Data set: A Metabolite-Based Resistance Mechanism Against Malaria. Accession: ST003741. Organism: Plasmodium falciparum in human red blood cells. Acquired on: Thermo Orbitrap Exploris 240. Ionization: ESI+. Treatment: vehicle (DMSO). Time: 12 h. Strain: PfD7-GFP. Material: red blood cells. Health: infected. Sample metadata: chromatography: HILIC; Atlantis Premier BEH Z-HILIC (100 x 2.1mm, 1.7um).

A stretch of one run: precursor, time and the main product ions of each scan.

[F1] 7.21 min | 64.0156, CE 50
[48.259,999]
[48.124,964]
[51.389,926]
[40.792,881]

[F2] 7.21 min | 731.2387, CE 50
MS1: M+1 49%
[616.175,999]
[557.162,557]
[498.149,457]
[497.141,349]
[553.052,131]
[86.897,117]

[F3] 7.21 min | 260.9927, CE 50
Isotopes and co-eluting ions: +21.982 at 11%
[70.065,999]
[163.962,579]
[51.990,524]
[72.067,492]
[51.024,491]
[222.006,488]
[195.249,451]

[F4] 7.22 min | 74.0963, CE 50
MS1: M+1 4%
[74.096,999]
[46.065,112]

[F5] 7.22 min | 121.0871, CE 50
[74.078,999]
[121.087,292]

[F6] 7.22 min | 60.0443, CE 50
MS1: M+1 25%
[60.044,999]
[43.018,373]
[42.034,14]

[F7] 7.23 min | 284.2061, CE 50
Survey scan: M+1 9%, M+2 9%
[102.254,999]
[70.504,899]
[57.908,892]
[114.220,835]

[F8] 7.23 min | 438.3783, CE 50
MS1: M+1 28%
[58.465,999]
[90.835,963]
[59.959,945]
[55.001,910]
[61.668,908]
[129.998,885]
[129.516,880]
[272.499,879]
[58.763,874]
[270.352,852]
[60.452,817]

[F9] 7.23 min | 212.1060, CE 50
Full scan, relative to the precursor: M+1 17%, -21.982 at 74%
[58.065,999]
[168.070,578]
[94.114,499]

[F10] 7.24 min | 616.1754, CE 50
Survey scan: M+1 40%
[616.176,999]
[498.150,856]
[557.163,842]
[497.141,515]
[483.125,170]
[482.121,100]
[496.138,74]
[497.225,47]
[481.113,41]
[467.097,33]
[468.104,31]
[247.956,29]
[282.912,26]

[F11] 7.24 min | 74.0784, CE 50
[46.065,999]
[56.049,48]

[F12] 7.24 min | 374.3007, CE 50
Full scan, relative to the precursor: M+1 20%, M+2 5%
[304.986,999]
[210.156,944]
[79.451,939]
[85.711,925]
[173.119,898]
[95.497,850]

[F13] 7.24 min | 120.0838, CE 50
[73.075,999]
[120.082,854]
[74.078,806]
[62.933,381]

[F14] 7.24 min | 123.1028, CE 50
[76.094,999]
[80.050,530]
[96.044,172]
[123.102,161]

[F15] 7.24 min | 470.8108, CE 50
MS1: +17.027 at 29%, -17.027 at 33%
[72.535,999]
[267.198,878]
[77.313,767]
[252.021,739]
[72.377,677]
[59.659,668]
[222.468,663]

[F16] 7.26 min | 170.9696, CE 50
[72.045,999]
[46.065,720]
[89.071,466]

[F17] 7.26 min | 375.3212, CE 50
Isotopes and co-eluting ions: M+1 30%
[369.224,999]
[227.097,933]
[293.365,837]
[314.778,784]

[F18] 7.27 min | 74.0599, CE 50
[46.065,999]
[74.060,60]

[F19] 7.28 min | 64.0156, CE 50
[48.928,999]
[45.289,846]

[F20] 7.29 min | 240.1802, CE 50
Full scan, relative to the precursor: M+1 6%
[51.550,999]
[141.111,871]
[220.664,777]
[110.610,714]

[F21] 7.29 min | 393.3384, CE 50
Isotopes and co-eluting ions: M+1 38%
[322.252,999]
[63.639,244]
[73.370,230]
[102.523,226]
[246.432,220]
[58.397,199]
[59.086,190]
[68.807,177]

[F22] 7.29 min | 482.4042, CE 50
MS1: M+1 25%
[89.060,999]
[69.228,881]
[164.271,835]
[68.489,834]
[110.884,802]
[200.442,795]

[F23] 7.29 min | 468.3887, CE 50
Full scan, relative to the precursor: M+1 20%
[99.930,999]
[77.314,955]
[297.643,941]
[426.253,922]
[450.873,914]
[101.400,893]
[108.495,876]
[107.738,839]

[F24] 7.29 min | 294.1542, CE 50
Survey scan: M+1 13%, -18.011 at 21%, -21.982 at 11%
[237.053,999]
[166.220,964]
[142.274,959]
[92.826,958]
[95.211,901]
[213.845,898]
[126.401,893]

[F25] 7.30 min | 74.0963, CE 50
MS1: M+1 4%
[74.096,999]
[46.065,100]

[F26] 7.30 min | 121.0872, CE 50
[74.078,999]
[121.087,283]
[52.555,46]
[52.610,41]
[66.652,38]
[62.854,36]
[48.496,36]
[88.718,35]
[42.585,34]

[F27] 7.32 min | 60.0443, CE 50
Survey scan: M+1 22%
[60.044,999]
[43.018,344]
[42.034,26]

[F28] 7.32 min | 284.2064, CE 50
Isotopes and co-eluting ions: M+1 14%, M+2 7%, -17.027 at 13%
[110.017,999]
[51.888,824]
[50.460,784]
[63.379,754]

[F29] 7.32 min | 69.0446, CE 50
[69.045,999]
[59.982,140]
[56.939,138]

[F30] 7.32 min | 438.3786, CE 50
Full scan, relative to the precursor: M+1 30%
[102.955,999]
[212.839,894]
[93.951,877]
[154.951,859]
[156.881,843]

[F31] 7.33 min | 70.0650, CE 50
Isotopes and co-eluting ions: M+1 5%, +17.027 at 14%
[70.065,999]
[43.384,68]

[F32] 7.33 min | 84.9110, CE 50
[84.911,999]
[52.578,29]
[77.908,27]
[43.303,25]
[44.253,25]
[42.136,23]
[59.110,23]
[41.529,22]
[40.673,22]

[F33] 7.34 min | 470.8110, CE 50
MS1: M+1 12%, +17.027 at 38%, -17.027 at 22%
[346.382,999]
[58.497,818]
[129.636,818]
[206.254,807]
[52.614,801]
[104.937,800]
[66.128,798]
[76.589,743]
[82.633,716]

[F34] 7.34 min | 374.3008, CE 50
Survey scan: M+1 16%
[83.325,999]
[267.550,852]
[343.747,851]
[325.017,839]
[74.181,815]
[157.912,801]
[371.609,778]
[64.632,731]

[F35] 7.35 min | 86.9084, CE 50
[86.908,999]
[70.065,51]
[43.127,49]
[53.182,45]
[64.183,43]

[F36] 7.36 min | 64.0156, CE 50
[57.519,999]

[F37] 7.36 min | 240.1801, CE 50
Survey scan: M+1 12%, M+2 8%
[74.892,999]
[92.018,984]
[52.033,936]
[58.065,905]

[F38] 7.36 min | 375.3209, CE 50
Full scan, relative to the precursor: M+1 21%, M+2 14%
[61.529,999]
[73.635,978]
[94.160,957]
[51.327,890]

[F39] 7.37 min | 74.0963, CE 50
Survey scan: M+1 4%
[74.096,999]
[46.065,105]

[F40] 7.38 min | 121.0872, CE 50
[74.078,999]
[121.088,284]
[68.544,72]
[111.508,71]
[72.194,63]
[56.376,59]
